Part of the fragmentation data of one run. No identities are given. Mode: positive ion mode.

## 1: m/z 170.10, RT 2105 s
60.908 0.04; 72.045 0.35; 89.072 0.77; 170.097 1.00

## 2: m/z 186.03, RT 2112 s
88.022 0.76; 163.018 1.00; 181.029 0.72; 181.197 0.04

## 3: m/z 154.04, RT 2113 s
58.066 0.88; 59.074 1.00; 131.962 0.45; 132.871 0.20; 141.007 0.17; 149.972 0.25

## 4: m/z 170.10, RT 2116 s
72.045 0.39; 81.087 0.04; 83.087 0.07; 89.072 0.78; 170.097 1.00

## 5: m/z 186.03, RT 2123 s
88.022 0.65; 96.068 0.05; 101.034 0.04; 163.019 1.00; 181.029 0.58

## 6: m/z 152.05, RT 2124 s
58.066 0.23; 58.937 0.02; 59.074 0.29; 152.048 1.00

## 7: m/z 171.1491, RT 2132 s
72.045 0.51; 83.086 0.12; 89.072 0.90; 171.150 1.00

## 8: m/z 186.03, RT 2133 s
61.033 0.05; 68.901 0.04; 83.086 0.05; 88.022 0.55; 139.020 0.04; 163.019 1.00; 181.029 0.65

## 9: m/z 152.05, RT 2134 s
51.677 0.02; 58.066 0.23; 59.074 0.29; 65.133 0.01; 79.526 0.02; 93.187 0.02; 108.819 0.02; 115.203 0.02; 152.048 1.00

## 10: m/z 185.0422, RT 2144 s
68.961 0.04; 81.102 0.04; 83.086 0.11; 88.023 0.73; 163.019 1.00; 181.029 0.50

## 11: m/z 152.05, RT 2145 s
58.066 0.23; 59.074 0.23; 76.917 0.02; 107.086 0.02; 152.048 1.00

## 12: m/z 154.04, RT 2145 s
55.960 0.25; 58.066 0.53; 59.074 1.00; 76.022 0.26; 114.148 0.25; 149.972 1.00; 150.123 0.29

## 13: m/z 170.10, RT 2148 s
72.045 0.34; 83.086 0.04; 89.072 0.59; 157.061 0.04; 170.097 1.00

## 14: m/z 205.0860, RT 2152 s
57.071 0.23; 116.054 0.22; 149.024 1.00

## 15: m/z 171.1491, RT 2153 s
72.045 0.45; 83.086 0.06; 89.072 0.90; 171.150 1.00

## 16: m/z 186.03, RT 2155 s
83.086 0.07; 88.022 0.81; 128.954 0.06; 163.019 0.84; 181.029 1.00

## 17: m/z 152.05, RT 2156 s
58.066 0.17; 59.074 0.28; 81.071 0.02; 152.048 1.00

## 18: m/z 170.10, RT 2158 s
57.260 0.04; 60.231 0.04; 65.156 0.05; 72.045 0.34; 89.072 0.68; 91.416 0.04; 96.576 0.05; 137.379 0.06; 170.097 1.00

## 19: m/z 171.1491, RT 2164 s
72.045 0.53; 83.086 0.07; 89.072 0.86; 171.150 1.00

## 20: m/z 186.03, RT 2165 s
65.899 0.06; 83.086 0.07; 88.022 0.83; 163.019 1.00; 181.029 0.82

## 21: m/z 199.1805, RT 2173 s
69.071 0.26; 74.097 1.00; 95.062 0.06; 100.076 0.27; 111.118 0.27; 175.985 0.05; 199.181 0.39

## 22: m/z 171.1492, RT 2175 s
72.045 0.42; 83.087 0.05; 89.072 0.91; 171.150 1.00

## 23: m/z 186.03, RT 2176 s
54.360 0.05; 56.223 0.05; 56.740 0.05; 64.760 0.06; 66.594 0.06; 88.022 0.83; 115.721 0.06; 163.019 1.00; 181.029 0.65

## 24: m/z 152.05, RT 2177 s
58.066 0.22; 59.074 0.27; 152.048 1.00

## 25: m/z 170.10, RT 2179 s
55.353 0.04; 56.557 0.04; 66.475 0.04; 72.045 0.39; 77.148 0.05; 82.141 0.05; 89.072 0.83; 110.766 0.05; 170.097 1.00

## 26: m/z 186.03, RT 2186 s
64.914 0.06; 75.954 0.07; 83.086 0.08; 88.022 0.86; 110.987 0.06; 130.939 0.10; 163.019 1.00; 181.029 0.66

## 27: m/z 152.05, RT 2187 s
58.066 0.18; 59.074 0.27; 63.028 0.02; 78.948 0.02; 152.048 1.00

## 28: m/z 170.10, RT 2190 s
53.209 0.03; 58.378 0.04; 72.045 0.30; 73.251 0.04; 89.072 0.55; 133.583 0.04; 170.097 1.00

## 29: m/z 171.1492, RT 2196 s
72.045 0.54; 83.087 0.06; 89.072 0.95; 171.150 1.00

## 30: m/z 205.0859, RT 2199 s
57.071 0.10; 116.053 0.16; 149.024 1.00

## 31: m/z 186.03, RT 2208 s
50.042 0.05; 54.072 0.06; 57.071 0.08; 83.086 0.09; 88.022 1.00; 162.186 0.08; 163.019 0.86; 181.029 0.61

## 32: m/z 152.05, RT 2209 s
55.943 0.02; 58.066 0.21; 59.074 0.24; 75.062 0.02; 76.065 0.02; 105.126 0.02; 152.048 1.00

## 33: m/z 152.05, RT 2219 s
58.066 0.25; 59.074 0.27; 81.960 0.02; 132.033 0.03; 152.048 1.00

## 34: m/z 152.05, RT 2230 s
56.956 0.02; 57.912 0.02; 58.066 0.17; 59.074 0.25; 134.060 0.02; 152.048 1.00

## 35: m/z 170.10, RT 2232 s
72.045 0.32; 89.072 0.61; 91.082 0.04; 149.987 0.04; 170.097 1.00

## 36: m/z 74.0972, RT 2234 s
57.034 0.03; 60.150 0.02; 74.097 1.00

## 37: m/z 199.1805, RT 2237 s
69.071 0.27; 74.097 1.00; 100.076 0.28; 111.117 0.26; 199.181 0.26

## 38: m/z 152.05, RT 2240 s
58.066 0.15; 59.074 0.32; 152.048 1.00

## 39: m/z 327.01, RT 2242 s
98.985 1.00; 174.993 0.29; 194.136 0.07; 220.079 0.06; 236.069 0.07; 251.000 0.11; 267.845 0.07; 305.327 0.07

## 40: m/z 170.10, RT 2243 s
72.045 0.23; 74.094 0.04; 83.086 0.05; 89.072 0.57; 170.097 1.00

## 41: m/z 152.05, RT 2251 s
58.066 0.24; 59.074 0.24; 63.040 0.02; 152.048 1.00

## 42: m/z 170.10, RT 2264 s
68.685 0.03; 72.045 0.25; 89.072 0.61; 95.581 0.03; 170.097 1.00

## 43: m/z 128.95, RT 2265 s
55.055 0.56; 59.050 0.30; 62.983 1.00; 69.071 0.42; 83.086 0.40; 115.962 0.26

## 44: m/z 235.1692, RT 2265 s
57.071 0.08; 59.087 0.05; 128.954 0.25; 179.107 0.12; 187.236 0.07; 235.171 1.00

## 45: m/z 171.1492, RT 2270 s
72.045 0.40; 83.086 0.04; 89.072 0.73; 130.020 0.03; 171.150 1.00

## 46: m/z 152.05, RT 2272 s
58.066 0.17; 59.074 0.22; 96.980 0.02; 107.086 0.03; 152.048 1.00

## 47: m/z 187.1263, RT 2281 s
83.086 0.13; 88.022 1.00; 187.127 0.54

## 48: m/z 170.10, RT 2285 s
72.045 0.23; 89.072 0.51; 92.050 0.05; 137.975 0.04; 170.097 1.00

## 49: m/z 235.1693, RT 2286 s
57.071 0.05; 128.954 0.13; 152.935 0.06; 179.107 0.11; 183.896 0.06; 195.851 0.06; 219.837 0.06; 235.170 1.00

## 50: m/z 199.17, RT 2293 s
69.071 0.27; 74.097 1.00; 100.077 0.24; 111.118 0.33

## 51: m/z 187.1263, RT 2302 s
83.086 0.20; 88.022 1.00; 105.049 0.06; 130.938 0.05; 187.127 0.51

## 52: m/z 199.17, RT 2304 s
69.071 0.33; 74.097 1.00; 100.076 0.35; 111.118 0.40

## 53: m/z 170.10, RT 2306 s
56.993 0.03; 72.045 0.21; 89.072 0.45; 105.861 0.04; 170.097 1.00

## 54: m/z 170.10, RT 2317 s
72.045 0.22; 81.771 0.04; 89.072 0.46; 170.097 1.00

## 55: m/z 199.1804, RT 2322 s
69.071 0.29; 74.097 1.00; 100.076 0.25; 111.117 0.24; 162.829 0.05; 174.987 0.04; 199.181 0.39

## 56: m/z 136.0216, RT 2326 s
81.071 0.07; 93.071 0.11; 136.022 1.00

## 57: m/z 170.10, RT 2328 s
72.045 0.22; 89.072 0.45; 123.951 0.04; 155.165 0.04; 170.097 1.00

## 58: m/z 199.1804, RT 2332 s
69.071 0.33; 74.097 1.00; 83.086 0.05; 100.076 0.34; 111.117 0.34; 129.165 0.05; 199.181 0.36

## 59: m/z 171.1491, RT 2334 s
72.045 0.38; 83.086 0.04; 89.072 0.79; 171.150 1.00

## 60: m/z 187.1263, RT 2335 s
83.086 0.18; 88.022 1.00; 187.127 0.49

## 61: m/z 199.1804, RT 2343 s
69.071 0.31; 74.097 1.00; 100.076 0.20; 108.027 0.04; 111.117 0.33; 160.984 0.05; 199.183 0.35

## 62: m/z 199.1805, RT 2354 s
69.071 0.28; 74.097 1.00; 83.086 0.04; 100.076 0.31; 111.118 0.29; 117.103 0.05; 199.181 0.44

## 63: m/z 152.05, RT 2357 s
58.066 0.20; 59.074 0.23; 93.071 0.03; 152.048 1.00

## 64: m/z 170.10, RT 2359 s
59.047 0.03; 72.045 0.17; 89.072 0.53; 93.059 0.05; 170.097 1.00

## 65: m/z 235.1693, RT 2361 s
53.993 0.07; 57.071 0.16; 128.954 0.13; 157.949 0.08; 235.170 1.00

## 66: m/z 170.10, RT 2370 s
72.045 0.28; 89.072 0.49; 143.884 0.04; 147.815 0.04; 170.097 1.00

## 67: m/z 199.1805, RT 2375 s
69.071 0.31; 74.097 1.00; 83.086 0.06; 100.076 0.38; 111.117 0.40; 116.982 0.04; 199.181 0.32

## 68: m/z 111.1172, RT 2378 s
55.055 0.26; 69.071 1.00

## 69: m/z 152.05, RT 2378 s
52.951 0.02; 58.066 0.21; 59.074 0.30; 105.910 0.03; 152.048 1.00

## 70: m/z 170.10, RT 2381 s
72.045 0.22; 89.072 0.44; 105.110 0.03; 109.100 0.04; 170.097 1.00

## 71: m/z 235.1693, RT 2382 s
57.071 0.09; 57.902 0.05; 93.866 0.05; 109.138 0.05; 128.954 0.10; 179.107 0.11; 235.170 1.00

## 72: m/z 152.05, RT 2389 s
58.066 0.26; 59.074 0.31; 95.086 0.03; 139.840 0.03; 152.048 1.00

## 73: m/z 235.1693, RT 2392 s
53.193 0.04; 57.071 0.05; 59.390 0.05; 65.831 0.05; 128.954 0.14; 235.170 1.00

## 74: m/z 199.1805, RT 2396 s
55.055 0.04; 69.071 0.26; 74.097 1.00; 83.086 0.06; 100.076 0.26; 111.118 0.31; 199.181 0.42

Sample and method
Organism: Pseudomonas_sp
MS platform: Q Exactive
Preparation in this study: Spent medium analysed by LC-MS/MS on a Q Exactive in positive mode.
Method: Q Exactive, positive mode, LC-MS/MS
Material: spent medium
Treatment: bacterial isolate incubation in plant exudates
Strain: URHB0015
Project: Avena isolates exudates uptake
